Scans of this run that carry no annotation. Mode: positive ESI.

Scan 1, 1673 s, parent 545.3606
<mz>543.375</mz><i>999</i>

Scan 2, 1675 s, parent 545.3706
<mz>545.373</mz><i>999</i>
<mz>543.348</mz><i>17</i>

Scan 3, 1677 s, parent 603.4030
<mz>603.412</mz><i>999</i>

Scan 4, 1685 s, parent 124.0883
<mz>124.088</mz><i>426</i>
<mz>122.097</mz><i>999</i>
<mz>121.089</mz><i>179</i>
<mz>108.074</mz><i>36</i>
<mz>107.072</mz><i>210</i>
<mz>106.065</mz><i>122</i>

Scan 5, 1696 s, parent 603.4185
<mz>603.413</mz><i>999</i>

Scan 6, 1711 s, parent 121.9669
<mz>120.082</mz><i>264</i>
<mz>108.075</mz><i>120</i>
<mz>107.073</mz><i>999</i>
<mz>106.066</mz><i>910</i>

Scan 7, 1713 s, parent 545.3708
<mz>545.370</mz><i>999</i>
<mz>226.957</mz><i>11</i>

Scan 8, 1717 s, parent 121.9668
<mz>120.082</mz><i>204</i>
<mz>108.073</mz><i>116</i>
<mz>107.074</mz><i>999</i>
<mz>106.066</mz><i>686</i>

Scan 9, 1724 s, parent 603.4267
<mz>603.507</mz><i>18</i>
<mz>603.413</mz><i>999</i>

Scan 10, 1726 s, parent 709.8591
<mz>709.858</mz><i>999</i>
<mz>686.507</mz><i>22</i>
<mz>686.178</mz><i>23</i>

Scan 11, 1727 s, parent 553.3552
<mz>553.354</mz><i>999</i>
<mz>536.335</mz><i>31</i>

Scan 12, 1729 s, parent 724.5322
<mz>724.533</mz><i>999</i>
<mz>723.005</mz><i>15</i>
<mz>722.785</mz><i>22</i>
<mz>722.507</mz><i>17</i>
<mz>700.855</mz><i>16</i>

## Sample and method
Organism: Desmonostoc sp.
Mass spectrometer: impact
Sample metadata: fraction: BB4; strain: Cc2 (strain 142)
Study: Fractionation of strain 142 and 5
